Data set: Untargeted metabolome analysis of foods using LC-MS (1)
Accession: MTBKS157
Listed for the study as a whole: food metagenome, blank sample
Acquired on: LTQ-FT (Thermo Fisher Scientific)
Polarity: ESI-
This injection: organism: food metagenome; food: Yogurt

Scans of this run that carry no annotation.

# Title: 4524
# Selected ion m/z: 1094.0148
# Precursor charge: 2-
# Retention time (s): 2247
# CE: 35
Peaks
921.6774;50|930.4708;156|943.5896;70|952.5906;225|1063.1353;346|1072.1421;999|1076.0696;74|1079.1790;56|
1352.6788;53

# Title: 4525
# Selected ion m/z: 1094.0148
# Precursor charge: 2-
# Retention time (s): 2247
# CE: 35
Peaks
930.7976;156|943.7979;64|952.5381;131|953.2173;173|1063.0520;131|1063.6880;235|1072.3699;999|1073.1261;200|
1076.6851;55|1079.3303;56

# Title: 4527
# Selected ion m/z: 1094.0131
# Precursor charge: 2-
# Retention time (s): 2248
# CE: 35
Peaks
921.6635;48|930.6981;141|943.7477;73|952.4747;158|953.1580;133|1057.3083;52|1063.3108;291|1072.2968;999|
1073.1603;60|1076.2913;48

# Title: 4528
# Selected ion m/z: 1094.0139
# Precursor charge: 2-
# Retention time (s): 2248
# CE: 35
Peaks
930.6052;145|943.5477;56|952.5632;261|1054.0789;40|1063.1455;309|1072.2167;999|1076.1364;56|1079.2562;61|
1352.5975;52|1964.5839;235

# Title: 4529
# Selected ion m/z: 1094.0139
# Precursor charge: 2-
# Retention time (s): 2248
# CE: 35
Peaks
921.7629;63|930.4100;80|931.1820;129|952.5563;186|953.2202;183|1063.3877;332|1064.1365;72|1072.3591;999|
1073.0774;314|1076.3668;65

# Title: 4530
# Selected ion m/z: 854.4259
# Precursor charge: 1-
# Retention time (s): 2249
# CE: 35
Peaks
340.2346;74|469.3796;86|512.4460;123|641.4434;81|663.4314;55|707.3726;278|708.5357;77|725.5227;999|
836.4372;399|837.4554;218

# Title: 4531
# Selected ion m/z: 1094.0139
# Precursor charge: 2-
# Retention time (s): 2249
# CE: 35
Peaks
900.4095;73|930.9685;212|931.6960;128|944.0510;114|953.1610;491|1063.7480;584|1072.5515;999|1073.2273;935|
1076.7302;135|1080.2717;66

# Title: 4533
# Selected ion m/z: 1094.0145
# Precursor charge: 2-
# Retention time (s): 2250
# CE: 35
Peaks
921.6326;73|930.5552;169|943.6527;71|952.5790;255|1063.1541;326|1072.1501;999|1076.1758;88|1079.0858;53|
1352.6760;52|1999.2771;123

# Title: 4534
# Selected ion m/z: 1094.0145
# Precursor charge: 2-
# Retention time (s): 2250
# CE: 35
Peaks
930.4976;57|931.1936;110|943.7682;88|952.7596;267|953.6344;64|1063.0500;125|1063.8062;256|1072.3759;999|
1073.1128;204|1076.2683;59

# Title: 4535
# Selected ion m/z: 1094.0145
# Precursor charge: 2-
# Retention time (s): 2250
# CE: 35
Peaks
900.5311;103|930.9047;183|931.6599;117|944.0070;128|953.1252;492|1063.7717;558|1064.5474;106|1072.5654;976|
1073.2292;999|1076.7476;116

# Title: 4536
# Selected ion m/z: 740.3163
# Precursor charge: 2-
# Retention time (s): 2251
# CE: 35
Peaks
654.0783;82|669.3715;142|670.0078;65|691.5803;105|696.2741;57|718.5466;999|1254.4510;47|1339.4686;42|
1383.7001;54

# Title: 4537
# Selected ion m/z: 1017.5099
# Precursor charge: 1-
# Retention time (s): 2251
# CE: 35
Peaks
831.4688;121|889.4957;86|890.5128;98|956.6365;114|957.6122;159|974.4438;645|975.5199;999|989.4882;109|
1000.4347;174|1001.5181;352

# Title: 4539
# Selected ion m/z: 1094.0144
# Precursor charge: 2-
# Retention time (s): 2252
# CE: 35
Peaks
930.8735;81|931.7657;72|944.5505;46|953.2065;324|1063.8199;301|1064.6416;44|1072.7653;999|1073.6360;133|
1076.7437;54|1079.7456;63

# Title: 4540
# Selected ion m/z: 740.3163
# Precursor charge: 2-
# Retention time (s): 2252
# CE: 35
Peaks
669.5578;184|691.3923;125|696.4049;53|718.5143;999|1210.5393;40|1254.5416;66|1339.5714;81|1383.5703;89

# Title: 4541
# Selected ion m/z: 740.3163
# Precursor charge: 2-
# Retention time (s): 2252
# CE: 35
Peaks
654.1793;45|669.6008;175|691.6349;132|696.5976;63|718.5884;999|1254.5719;43|1339.6428;65|1383.6298;63|
1384.5662;42

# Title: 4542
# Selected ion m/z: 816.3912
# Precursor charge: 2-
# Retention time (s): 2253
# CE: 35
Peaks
475.3017;169|679.4184;67|742.0496;64|775.8038;288|776.4908;96|784.6310;999|798.8033;106|799.6570;162|
807.7811;195|1139.5435;122

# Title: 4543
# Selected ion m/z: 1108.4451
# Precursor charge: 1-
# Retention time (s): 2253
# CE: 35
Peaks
653.4277;106|751.4496;67|863.3959;96|881.4426;454|992.5065;168|1010.5040;999|1090.4456;43

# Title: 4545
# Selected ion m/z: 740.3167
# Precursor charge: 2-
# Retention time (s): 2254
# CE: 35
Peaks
669.5964;162|691.4370;96|692.0574;47|696.4789;82|718.5091;999|1210.4570;43|1254.4440;66|1339.5634;78|
1383.5898;59|1384.6193;53

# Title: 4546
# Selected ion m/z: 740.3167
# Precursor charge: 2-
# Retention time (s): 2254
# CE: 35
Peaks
653.9070;45|669.6306;202|691.6291;155|696.6049;48|718.6019;999|719.3853;53|1210.5256;42|1339.5424;50|
1383.5383;74|1384.6593;47

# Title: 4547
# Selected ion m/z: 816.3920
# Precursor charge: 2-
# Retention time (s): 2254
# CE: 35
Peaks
475.3081;164|679.5605;121|775.8417;305|776.4915;94|784.6566;999|798.8525;99|799.4868;146|800.1898;78|
807.6497;179|1139.5554;159

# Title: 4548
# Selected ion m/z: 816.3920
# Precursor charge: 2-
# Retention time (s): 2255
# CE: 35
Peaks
475.3519;241|679.6384;163|775.9077;479|776.6672;252|784.5089;987|785.1358;999|799.2855;445|800.2435;190|
807.7503;580|1139.5847;197

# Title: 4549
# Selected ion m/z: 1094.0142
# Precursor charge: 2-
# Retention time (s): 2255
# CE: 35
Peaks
923.1654;51|931.4869;114|932.2802;123|945.0171;60|953.7643;330|1064.4227;360|1065.1971;70|1072.9952;296|
1073.6790;999|1080.4337;57

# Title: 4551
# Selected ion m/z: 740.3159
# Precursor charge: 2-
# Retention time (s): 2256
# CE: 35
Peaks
654.1254;52|669.6672;247|691.6189;188|696.5795;76|718.4411;999|719.0486;559|1254.5304;96|1339.5258;84|
1383.5985;116|1384.6216;79

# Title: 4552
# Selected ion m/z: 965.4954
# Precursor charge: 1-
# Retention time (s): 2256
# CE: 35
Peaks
832.4776;58|833.5829;57|850.5308;241|929.5034;186|930.6323;60|947.4869;999|948.5546;251

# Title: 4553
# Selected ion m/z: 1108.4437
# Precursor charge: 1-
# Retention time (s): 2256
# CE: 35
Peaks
653.4008;104|751.2751;61|863.4042;80|881.4330;412|882.5604;127|992.4604;140|993.4459;46|1010.4510;999|
1011.4320;290

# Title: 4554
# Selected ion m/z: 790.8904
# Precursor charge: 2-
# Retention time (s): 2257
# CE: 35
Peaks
548.5878;252|605.8478;230|670.1725;154|782.4113;177|1097.6072;280|1098.7561;126|1194.6187;201|1278.6055;117|
1322.5978;999|1323.7003;461

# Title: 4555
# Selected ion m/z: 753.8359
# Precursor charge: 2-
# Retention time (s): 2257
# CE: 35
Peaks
723.9529;60|730.0112;191|736.0225;71|738.9445;999|918.4662;43

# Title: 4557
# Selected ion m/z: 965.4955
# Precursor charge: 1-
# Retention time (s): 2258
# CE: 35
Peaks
608.4575;41|832.5705;59|833.5164;56|850.5523;263|929.4945;192|930.5491;82|947.5115;999|948.4207;242

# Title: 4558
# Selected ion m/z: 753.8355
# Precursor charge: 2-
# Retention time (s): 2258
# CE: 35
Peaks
724.0201;41|729.9239;137|730.5842;49|736.0943;65|739.0177;999|918.4861;50|970.4070;42

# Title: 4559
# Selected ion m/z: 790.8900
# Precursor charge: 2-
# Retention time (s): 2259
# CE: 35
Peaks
548.5239;290|605.7669;271|670.1887;211|782.2966;126|1097.6187;218|1194.5222;207|1195.5872;105|1278.6495;109|
1322.6505;999|1323.7205;505

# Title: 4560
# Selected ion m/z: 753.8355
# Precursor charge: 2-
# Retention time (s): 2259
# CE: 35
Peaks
571.3866;40|724.1461;51|730.1644;145|736.2457;64|739.1488;999

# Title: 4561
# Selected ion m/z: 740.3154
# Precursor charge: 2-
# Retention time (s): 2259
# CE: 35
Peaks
669.7719;137|670.5209;48|691.7457;151|692.5320;44|696.7007;46|718.7389;999|719.4661;193|1255.5673;44|
1340.5837;63|1384.6047;65

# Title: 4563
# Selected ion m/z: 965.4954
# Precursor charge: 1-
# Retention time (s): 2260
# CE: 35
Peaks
832.4653;68|833.5363;49|850.6152;254|929.4888;196|930.5795;77|947.4837;999|948.4473;209

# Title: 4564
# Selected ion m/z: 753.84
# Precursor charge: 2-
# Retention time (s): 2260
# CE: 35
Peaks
723.8614;57|730.0307;229|735.9852;66|738.8967;999|739.5356;177|918.5049;53|970.4152;44

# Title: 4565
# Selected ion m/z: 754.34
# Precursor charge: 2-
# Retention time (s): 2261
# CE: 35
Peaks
724.1796;49|729.9365;95|730.5955;92|736.2322;72|739.1530;999

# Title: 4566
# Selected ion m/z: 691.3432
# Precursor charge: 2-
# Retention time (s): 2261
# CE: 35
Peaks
241.1139;217|506.5388;230|554.6050;237|674.1223;359|682.4615;454|683.1183;382|898.4949;185|995.4379;167|
1123.5413;999|1124.6519;388

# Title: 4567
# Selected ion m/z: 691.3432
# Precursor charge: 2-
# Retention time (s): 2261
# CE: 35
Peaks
241.1047;147|506.5351;229|554.5772;225|570.6494;167|674.0962;165|682.7765;843|995.5003;176|1123.5935;999|
1124.5961;451|1125.6005;162

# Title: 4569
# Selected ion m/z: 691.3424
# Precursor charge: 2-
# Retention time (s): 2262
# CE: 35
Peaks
241.1962;162|506.3871;98|554.5805;225|570.3615;108|673.8404;147|682.7018;580|898.5835;146|995.5252;135|
1123.5542;999|1124.6521;407

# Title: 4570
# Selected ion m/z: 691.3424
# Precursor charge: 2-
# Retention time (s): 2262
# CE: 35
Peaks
241.1714;217|506.4776;232|554.5549;240|682.7403;857|683.4561;161|898.6428;146|995.4877;168|1123.5701;999|
1124.5669;528|1125.6292;139

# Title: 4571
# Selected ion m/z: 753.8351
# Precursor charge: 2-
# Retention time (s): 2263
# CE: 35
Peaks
724.1561;63|730.1935;168|736.3718;66|739.1046;999

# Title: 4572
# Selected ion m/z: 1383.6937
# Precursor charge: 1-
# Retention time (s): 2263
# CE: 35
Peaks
898.5760;83|995.5808;157|998.5613;75|1105.5177;63|1106.5129;64|1123.5413;469|1348.6533;133|1349.6572;120|
1365.6566;568|1366.6246;999

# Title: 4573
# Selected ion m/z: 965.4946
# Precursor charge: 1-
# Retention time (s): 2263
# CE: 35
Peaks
832.6172;53|833.5554;75|850.5303;201|851.5977;97|929.5414;168|930.4832;138|947.5012;999|948.4529;662|
949.5781;117

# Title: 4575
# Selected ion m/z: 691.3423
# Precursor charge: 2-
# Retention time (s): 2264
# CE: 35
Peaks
241.2354;187|506.5678;219|554.5772;296|570.5535;224|674.1199;239|682.6924;565|995.5046;195|1123.5896;999|
1124.6014;436|1236.5955;117

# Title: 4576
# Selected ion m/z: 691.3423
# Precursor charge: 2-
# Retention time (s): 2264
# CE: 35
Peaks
241.0841;217|506.3500;174|554.5945;238|570.6581;200|682.7490;899|683.4815;198|995.5202;166|1123.5671;999|
1124.5737;571|1125.5347;204

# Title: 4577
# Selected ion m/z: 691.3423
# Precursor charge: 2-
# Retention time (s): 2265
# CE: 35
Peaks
241.1040;153|506.4968;219|555.1352;143|570.6035;129|682.6982;999|683.5135;345|995.5399;136|1123.5620;778|
1124.5371;519|1125.6055;187

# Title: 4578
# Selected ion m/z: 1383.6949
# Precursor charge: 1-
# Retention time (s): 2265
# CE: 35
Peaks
898.5414;98|995.5000;128|998.6097;65|1105.5800;51|1106.5814;67|1123.6007;473|1348.6375;133|1349.6710;140|
1365.6462;580|1366.6121;999

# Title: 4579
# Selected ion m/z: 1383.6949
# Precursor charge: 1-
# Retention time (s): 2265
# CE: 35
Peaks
898.5841;94|995.5806;155|998.5684;84|1106.5709;66|1123.6062;480|1348.6914;109|1349.6532;143|1365.6589;575|
1366.6323;999|1367.7107;172

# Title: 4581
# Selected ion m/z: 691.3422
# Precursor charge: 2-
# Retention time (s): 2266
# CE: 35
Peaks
241.1250;148|506.5267;170|554.5485;152|674.3941;97|682.7859;999|683.6487;194|995.4854;157|1123.5599;826|
1124.6177;445|1125.5676;149

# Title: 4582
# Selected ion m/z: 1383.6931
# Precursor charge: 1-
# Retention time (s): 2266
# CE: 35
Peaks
898.5538;92|995.5323;158|998.6687;82|1079.6077;73|1106.5503;66|1123.5768;451|1348.6237;103|1349.6125;117|
1365.6172;553|1366.6355;999

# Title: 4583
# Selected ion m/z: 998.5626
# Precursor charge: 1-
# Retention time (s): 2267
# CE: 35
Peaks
865.6826;70|866.4929;65|882.4365;409|883.5231;482|901.6023;81|976.0717;249|979.0826;76|979.8856;419|
980.5592;999|981.5496;151

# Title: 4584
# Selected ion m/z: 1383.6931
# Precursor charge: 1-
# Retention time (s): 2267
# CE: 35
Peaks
898.5625;90|995.5607;136|998.5985;66|1106.5107;73|1123.5552;493|1348.6206;97|1349.5605;118|1365.6434;531|
1366.6238;999|1367.7112;205

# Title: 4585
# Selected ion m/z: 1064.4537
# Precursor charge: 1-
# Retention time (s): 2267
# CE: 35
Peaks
793.5066;63|807.4469;48|837.4463;848|966.4519;999

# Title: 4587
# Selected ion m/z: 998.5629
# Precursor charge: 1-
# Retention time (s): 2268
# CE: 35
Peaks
629.3790;65|630.5007;143|864.6019;67|865.4248;56|881.2089;116|882.3763;273|883.6692;298|975.8525;71|
979.5447;309|980.4761;999

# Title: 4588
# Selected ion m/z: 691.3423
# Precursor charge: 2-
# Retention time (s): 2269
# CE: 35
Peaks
241.1004;145|506.3348;173|554.6263;264|570.7198;190|682.7581;999|683.5564;290|1123.6124;867|1124.5898;475|
1125.6250;184|1236.6782;124

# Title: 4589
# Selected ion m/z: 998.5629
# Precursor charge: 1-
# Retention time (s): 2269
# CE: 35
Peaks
628.4821;75|629.2383;67|631.7623;63|783.4177;75|865.7379;76|883.5925;94|884.3861;264|893.4413;132|
981.4717;999|982.9011;63

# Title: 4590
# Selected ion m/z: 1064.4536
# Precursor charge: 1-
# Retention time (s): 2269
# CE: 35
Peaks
793.4883;68|837.4044;743|966.4801;999

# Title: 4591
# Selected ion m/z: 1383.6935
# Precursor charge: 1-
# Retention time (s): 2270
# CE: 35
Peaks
898.5746;71|995.5007;139|998.5491;74|1105.7950;64|1123.5780;445|1348.6467;114|1349.5935;144|1365.6505;537|
1366.6562;999|1367.7236;156

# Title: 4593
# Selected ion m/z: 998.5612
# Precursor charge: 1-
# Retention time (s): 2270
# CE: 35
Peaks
513.3079;173|857.1720;74|882.5168;158|883.5529;329|885.9423;107|907.9048;81|976.0508;102|979.5771;242|
980.6113;999|981.6489;75

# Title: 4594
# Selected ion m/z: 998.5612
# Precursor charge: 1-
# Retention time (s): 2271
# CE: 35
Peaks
602.2499;157|638.4063;183|673.3105;130|836.0764;237|883.5146;137|884.5463;351|969.5309;217|972.5244;162|
977.1396;678|981.4338;999

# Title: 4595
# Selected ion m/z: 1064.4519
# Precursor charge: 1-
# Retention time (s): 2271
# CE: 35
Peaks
793.4987;59|807.4678;58|837.4155;792|966.4604;999

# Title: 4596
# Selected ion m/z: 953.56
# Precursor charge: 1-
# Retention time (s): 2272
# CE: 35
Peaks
922.6487;999|923.5888;492

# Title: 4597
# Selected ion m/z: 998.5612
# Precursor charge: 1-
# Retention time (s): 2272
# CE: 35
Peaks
752.7496;346|810.5143;64|815.1672;143|883.5128;187|885.3541;86|956.3994;999|957.0974;119|977.9235;313|
982.7100;536|987.7684;165

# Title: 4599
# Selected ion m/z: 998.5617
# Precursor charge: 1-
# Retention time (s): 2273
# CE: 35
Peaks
513.4832;102|628.3177;91|671.2928;99|816.4437;81|883.2671;319|938.5994;139|963.6970;132|969.6895;85|
981.4426;999|982.2777;226

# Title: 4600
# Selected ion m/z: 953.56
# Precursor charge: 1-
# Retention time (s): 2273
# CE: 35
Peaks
922.6119;999|923.5895;465

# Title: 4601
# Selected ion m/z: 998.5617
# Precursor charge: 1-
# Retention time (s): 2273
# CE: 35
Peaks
568.2036;284|675.1380;212|853.7593;999|854.4656;205|884.3654;310|940.3789;439|953.4548;117|956.7568;439|
982.4800;246|986.2720;595

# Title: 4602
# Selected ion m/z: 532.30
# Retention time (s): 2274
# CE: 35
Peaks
387.3110;58|431.3552;65|444.3568;474|488.3361;999

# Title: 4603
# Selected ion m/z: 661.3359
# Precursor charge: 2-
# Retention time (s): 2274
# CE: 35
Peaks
546.3334;141|615.7034;100|624.4006;141|625.0319;99|630.4445;158|631.1290;219|637.6660;104|639.5734;999|
646.6241;422|652.5903;202

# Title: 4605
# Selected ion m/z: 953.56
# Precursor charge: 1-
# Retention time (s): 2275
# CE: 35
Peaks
922.6386;999|923.5918;438

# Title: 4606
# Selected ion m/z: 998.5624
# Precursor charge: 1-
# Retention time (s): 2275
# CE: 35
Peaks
533.4484;360|610.2454;488|860.3317;999|956.5973;410|965.2736;350|970.6470;665|978.1907;338|982.5204;772|
983.5519;864|991.5743;674

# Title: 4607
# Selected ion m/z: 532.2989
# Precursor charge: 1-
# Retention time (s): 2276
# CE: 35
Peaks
387.3668;47|431.3536;58|444.3447;507|488.3238;999

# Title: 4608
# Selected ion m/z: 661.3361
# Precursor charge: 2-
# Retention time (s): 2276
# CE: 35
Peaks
509.5186;72|524.4460;79|546.5297;145|615.6882;77|624.6571;278|630.7214;321|637.6719;100|639.6348;999|
646.6069;435|652.5815;183

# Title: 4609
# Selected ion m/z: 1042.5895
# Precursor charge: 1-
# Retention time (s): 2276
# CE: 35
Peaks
659.3204;55|855.9991;91|880.0466;103|922.0232;209|943.0061;108|952.0486;999|998.6177;86|1011.9257;161|
1020.2129;302|1025.5999;141

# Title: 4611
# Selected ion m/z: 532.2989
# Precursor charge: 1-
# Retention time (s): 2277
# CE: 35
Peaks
387.3907;49|431.3974;56|444.3499;508|488.3357;999

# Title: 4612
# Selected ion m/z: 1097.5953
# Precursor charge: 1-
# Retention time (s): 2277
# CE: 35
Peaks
624.4434;185|923.5558;125|941.5369;234|1037.6083;68|1055.5730;85|1062.5546;78|1079.5809;999|1080.6470;136

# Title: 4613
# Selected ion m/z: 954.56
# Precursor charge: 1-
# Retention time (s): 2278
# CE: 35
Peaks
923.6364;999|924.5819;312

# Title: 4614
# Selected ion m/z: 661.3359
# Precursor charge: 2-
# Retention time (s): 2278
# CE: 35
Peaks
509.3321;80|531.6275;79|546.4841;151|624.6474;220|630.7824;288|637.7327;78|639.6514;999|646.4200;233|
647.0240;161|652.5635;240

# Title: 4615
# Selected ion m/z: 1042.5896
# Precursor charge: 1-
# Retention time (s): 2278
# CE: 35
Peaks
786.4174;130|909.5420;327|914.9050;146|922.1626;939|928.9917;183|942.8069;472|951.9247;999|980.3701;185|
998.4569;176|1024.2236;270

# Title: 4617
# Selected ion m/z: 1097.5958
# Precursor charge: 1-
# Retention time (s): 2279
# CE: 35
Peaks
582.4987;45|624.4410;184|642.4801;42|923.5256;138|941.5298;209|1037.6174;63|1055.6011;98|1062.5836;89|
1079.6063;999|1080.5795;114

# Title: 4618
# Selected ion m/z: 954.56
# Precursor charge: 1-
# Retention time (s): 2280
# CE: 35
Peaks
923.6524;999|924.5545;187

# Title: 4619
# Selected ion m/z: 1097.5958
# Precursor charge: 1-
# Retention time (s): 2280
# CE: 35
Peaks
624.4402;267|625.5386;105|923.5520;166|924.5568;110|941.5529;246|942.6371;136|1062.5105;115|1079.6094;999|
1080.5958;928|1081.6580;106

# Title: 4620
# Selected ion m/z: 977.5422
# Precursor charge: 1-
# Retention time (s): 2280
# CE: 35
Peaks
509.4877;531|606.5239;76|623.4326;283|738.5524;193|748.6054;999|845.0495;144|845.6705;668|862.5566;751|
959.4812;647|960.5298;638

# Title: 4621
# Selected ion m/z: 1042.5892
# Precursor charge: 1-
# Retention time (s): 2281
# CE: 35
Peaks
630.4583;48|786.6401;84|879.9354;122|927.8816;55|942.9958;667|952.1005;999|993.5510;251|998.5117;139|
1025.6248;66

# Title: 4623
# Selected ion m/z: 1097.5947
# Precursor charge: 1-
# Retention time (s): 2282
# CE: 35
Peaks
624.4689;189|642.5323;40|923.5305;129|941.5925;229|1037.5791;77|1055.6599;89|1061.6458;45|1062.6606;81|
1079.5797;999|1080.5139;131

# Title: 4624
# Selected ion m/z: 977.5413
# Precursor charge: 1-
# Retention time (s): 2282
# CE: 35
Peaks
509.4092;476|606.4604;87|623.5069;320|738.4534;165|748.5040;999|845.5095;787|862.5862;649|958.9109;87|
959.5823;499|960.5439;579

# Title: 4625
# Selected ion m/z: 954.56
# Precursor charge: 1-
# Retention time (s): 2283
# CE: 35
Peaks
923.6476;999|924.5790;285

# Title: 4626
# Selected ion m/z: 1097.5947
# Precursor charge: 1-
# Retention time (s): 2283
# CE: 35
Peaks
624.4683;208|923.5035;144|924.5049;89|941.5176;228|942.5051;137|1055.6051;88|1062.6940;101|1079.5962;999|
1080.6057;867|1081.5493;89

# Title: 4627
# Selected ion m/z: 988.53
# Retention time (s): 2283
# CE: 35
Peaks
824.1771;128|845.7318;110|846.4371;183|873.0345;93|892.1581;93|900.8899;140|901.6896;205|905.2865;82|
923.4615;472|966.0256;999

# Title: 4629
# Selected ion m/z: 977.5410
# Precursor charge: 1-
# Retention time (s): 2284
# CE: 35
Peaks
509.5281;494|606.4624;108|623.5182;274|738.6186;192|748.5084;999|845.4666;913|862.5114;715|946.5267;72|
959.4773;759|960.5034;633

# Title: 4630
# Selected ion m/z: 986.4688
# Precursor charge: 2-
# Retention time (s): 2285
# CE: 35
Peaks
822.9988;108|845.2361;268|871.7290;113|891.3090;174|900.2809;301|904.2919;148|921.9974;269|922.6438;333|
964.8008;999|965.6411;128

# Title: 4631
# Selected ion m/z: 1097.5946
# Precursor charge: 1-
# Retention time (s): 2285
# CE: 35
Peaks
624.4149;201|923.5105;116|924.6349;73|941.5729;216|942.6791;80|1055.6456;82|1062.5857;112|1079.6084;999|
1080.6406;694|1081.6697;76

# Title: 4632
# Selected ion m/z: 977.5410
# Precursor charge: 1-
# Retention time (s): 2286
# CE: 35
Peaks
509.4242;431|623.4783;270|748.5152;999|749.5924;363|845.4430;850|846.4935;373|862.5552;737|863.6057;357|
959.5273;565|960.5122;954

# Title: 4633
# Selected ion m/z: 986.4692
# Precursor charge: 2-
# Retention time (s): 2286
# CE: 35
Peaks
823.0862;292|845.0482;335|891.1425;225|900.2510;537|903.9741;110|922.2467;652|955.6597;119|964.5364;999|
965.1594;517|1352.7041;135

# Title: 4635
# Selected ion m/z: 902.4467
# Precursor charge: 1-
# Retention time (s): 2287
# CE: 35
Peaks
597.3763;69|641.4437;101|814.5206;59|840.4608;318|841.4543;196|858.4437;781|866.4316;95|867.4921;94|
884.4692;999|885.4685;552

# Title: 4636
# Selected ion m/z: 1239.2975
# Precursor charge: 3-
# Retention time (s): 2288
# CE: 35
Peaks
1175.8903;41|1182.0398;45|1189.6893;138|1195.7097;206|1204.3562;240|1210.2979;999|1213.0608;83|1219.0323;820|
1224.9050;919

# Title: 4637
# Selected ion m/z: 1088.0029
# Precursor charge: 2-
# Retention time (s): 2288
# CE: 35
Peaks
952.6703;59|986.4749;48|994.9851;97|1008.4639;56|1017.0786;380|1038.9888;232|1043.9688;174|1057.3572;190|
1065.9995;999|1758.8846;43

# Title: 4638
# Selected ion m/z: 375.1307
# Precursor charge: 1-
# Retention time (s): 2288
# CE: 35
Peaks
255.0990;999

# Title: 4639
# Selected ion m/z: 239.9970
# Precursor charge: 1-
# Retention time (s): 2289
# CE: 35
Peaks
159.9469;999

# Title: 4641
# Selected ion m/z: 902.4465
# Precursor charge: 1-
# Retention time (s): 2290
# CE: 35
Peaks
597.4567;65|641.4119;127|814.5693;62|840.4587;386|841.4292;215|858.4082;892|866.4769;116|867.4385;120|
884.4242;999|885.4125;684

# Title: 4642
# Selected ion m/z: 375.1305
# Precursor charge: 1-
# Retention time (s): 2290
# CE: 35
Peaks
255.0713;999

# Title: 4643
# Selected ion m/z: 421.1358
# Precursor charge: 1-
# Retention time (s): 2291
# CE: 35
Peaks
255.1677;156|375.2470;999
